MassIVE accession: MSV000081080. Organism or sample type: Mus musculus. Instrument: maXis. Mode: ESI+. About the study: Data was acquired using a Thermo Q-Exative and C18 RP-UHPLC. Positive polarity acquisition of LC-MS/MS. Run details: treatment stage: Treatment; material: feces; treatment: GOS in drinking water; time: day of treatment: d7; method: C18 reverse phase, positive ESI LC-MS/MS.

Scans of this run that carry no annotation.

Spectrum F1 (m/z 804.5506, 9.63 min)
```
115.0715[0.22]
117.0874[0.78]
157.1196[0.32]
175.1297[0.54]
186.1204[0.29]
233.1689[0.35]
313.1907[0.25]
331.2004[0.39]
389.2419[0.74]
429.2728[0.20]
447.2817[1.00]
448.2837[0.21]
505.3234[0.77]
506.3249[0.26]
563.3634[0.70]
621.4044[0.65]
622.4073[0.28]
679.4472[0.59]
737.4836[0.42]
795.5255[0.36]
800.8373[0.33]
801.1813[0.27]
```

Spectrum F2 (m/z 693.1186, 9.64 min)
```
87.0413[0.02]
99.0791[0.04]
115.0721[0.02]
117.0890[0.03]
157.1183[0.02]
175.1297[0.03]
177.1096[0.03]
233.1705[0.03]
360.2012[0.02]
389.2419[0.03]
393.2032[0.02]
418.2480[0.02]
433.2663[0.02]
447.2818[0.04]
461.2853[0.02]
465.2612[0.02]
491.3071[0.03]
505.3235[0.02]
563.3614[0.02]
621.4028[0.02]
679.4464[0.02]
693.1155[1.00]
```

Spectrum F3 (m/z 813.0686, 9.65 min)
```
117.0884[0.83]
175.1298[0.77]
186.1201[0.58]
233.1702[0.42]
313.1949[0.31]
371.2349[0.30]
389.2456[0.82]
390.2440[0.25]
447.2864[0.79]
448.2892[0.31]
505.3241[0.92]
563.3683[1.00]
564.3707[0.27]
621.4068[0.63]
679.4459[0.95]
680.4508[0.31]
737.4885[0.46]
756.1536[0.48]
756.4877[0.34]
756.8183[0.31]
795.5297[0.35]
809.8442[0.31]
```

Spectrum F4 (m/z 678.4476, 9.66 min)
```
89.0577[0.02]
99.0786[0.03]
108.0848[0.04]
115.0749[0.03]
117.0899[0.05]
133.0844[0.05]
175.1305[0.07]
177.1115[0.04]
291.2118[0.02]
349.1838[0.02]
363.1926[0.03]
391.2255[0.03]
417.2625[0.02]
425.2546[0.03]
433.2710[0.02]
447.2864[0.04]
505.3260[0.03]
563.3709[0.03]
581.3381[0.03]
621.4139[0.03]
639.3890[0.03]
678.4442[1.00]
```

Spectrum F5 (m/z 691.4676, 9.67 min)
```
117.0899[0.96]
133.0848[0.50]
175.1293[0.47]
349.1794[0.46]
380.2404[0.54]
380.7394[0.35]
389.2438[0.62]
407.2200[0.41]
409.2613[0.49]
447.2841[0.72]
448.2882[0.35]
476.2886[0.69]
505.3284[1.00]
534.3352[0.38]
563.3717[0.82]
567.3240[0.35]
607.3969[0.39]
621.4077[0.62]
639.3823[0.35]
679.4514[0.42]
688.1061[0.48]
688.4445[0.57]
```

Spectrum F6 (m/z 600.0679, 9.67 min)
```
108.0848[0.05]
115.0737[0.03]
117.0896[0.05]
157.1215[0.03]
313.1927[0.02]
389.2465[0.05]
390.2537[0.02]
405.2418[0.05]
409.2599[0.02]
419.2569[0.06]
424.7646[0.02]
447.2883[0.05]
453.2868[0.03]
453.7883[0.04]
477.3026[0.03]
482.3096[0.03]
505.3273[0.07]
521.3318[0.03]
563.3713[0.04]
579.3649[0.02]
593.3766[0.04]
600.0616[1.00]
```

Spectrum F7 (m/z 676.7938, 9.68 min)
```
99.0768[0.52]
108.0841[0.58]
115.0739[0.77]
117.0899[1.00]
133.0863[0.46]
175.1318[0.66]
233.1718[0.42]
363.1959[0.53]
367.2190[0.40]
389.2468[0.55]
396.2407[0.53]
407.2212[0.37]
409.2599[0.59]
425.2546[0.41]
433.2696[0.60]
447.2903[0.51]
448.2923[0.49]
454.2779[0.49]
505.3282[0.49]
563.3689[0.60]
621.4118[0.44]
653.4043[0.47]
```

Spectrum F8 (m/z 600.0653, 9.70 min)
```
115.0741[0.04]
117.0902[0.04]
157.1203[0.03]
175.1308[0.04]
331.2090[0.03]
337.2122[0.03]
361.2158[0.05]
380.7373[0.03]
389.2483[0.07]
395.2480[0.03]
405.2422[0.04]
419.2560[0.04]
424.7737[0.03]
447.2871[0.05]
453.2847[0.03]
477.2994[0.05]
505.3299[0.04]
506.3331[0.03]
535.3369[0.03]
561.3585[0.03]
593.3791[0.03]
600.0631[1.00]
```

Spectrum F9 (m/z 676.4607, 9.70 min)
```
117.0902[1.00]
133.0852[0.32]
157.1206[0.34]
175.1314[0.46]
186.1220[0.40]
233.1714[0.37]
305.1531[0.31]
313.1980[0.34]
363.1970[0.52]
389.2486[0.87]
425.2616[0.41]
447.2886[0.58]
467.3029[0.34]
479.2765[0.35]
505.3315[0.60]
563.3759[0.60]
570.8568[0.31]
595.3605[0.52]
621.4171[0.57]
653.4032[0.57]
673.4363[0.41]
673.7680[0.31]
```

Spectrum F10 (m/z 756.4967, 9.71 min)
```
99.0793[0.02]
108.0841[0.03]
115.0739[0.05]
117.0897[0.03]
133.0845[0.05]
147.1018[0.02]
157.1201[0.03]
175.1329[0.03]
233.1735[0.03]
388.2373[0.02]
404.2356[0.02]
419.2738[0.02]
424.7480[0.02]
475.2945[0.02]
519.3303[0.03]
535.3416[0.02]
549.3377[0.02]
639.3967[0.02]
709.4626[0.02]
739.4772[0.02]
741.4635[0.02]
756.4943[1.00]
```

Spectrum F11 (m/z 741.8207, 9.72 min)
```
87.0436[0.03]
115.0723[0.04]
117.0911[0.03]
133.0848[0.05]
175.1318[0.03]
177.1106[0.03]
338.1933[0.02]
377.2155[0.03]
389.2299[0.02]
396.2307[0.02]
417.2571[0.02]
461.2827[0.03]
468.2901[0.02]
477.2912[0.02]
490.8113[0.02]
497.3093[0.02]
519.3273[0.03]
541.3415[0.03]
548.3474[0.02]
551.3278[0.02]
593.3765[0.02]
741.8201[1.00]
```

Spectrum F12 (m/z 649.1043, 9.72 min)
```
87.0447[0.03]
108.0839[0.06]
115.0757[0.06]
117.0900[0.10]
157.1213[0.08]
175.1322[0.05]
197.1137[0.06]
233.1718[0.04]
389.2444[0.06]
391.2304[0.05]
402.2555[0.03]
405.2442[0.03]
433.2747[0.05]
439.2719[0.06]
447.2878[0.07]
463.2834[0.04]
475.2917[0.03]
493.2959[0.05]
505.3343[0.04]
563.3720[0.05]
621.4104[0.03]
649.0957[1.00]
```
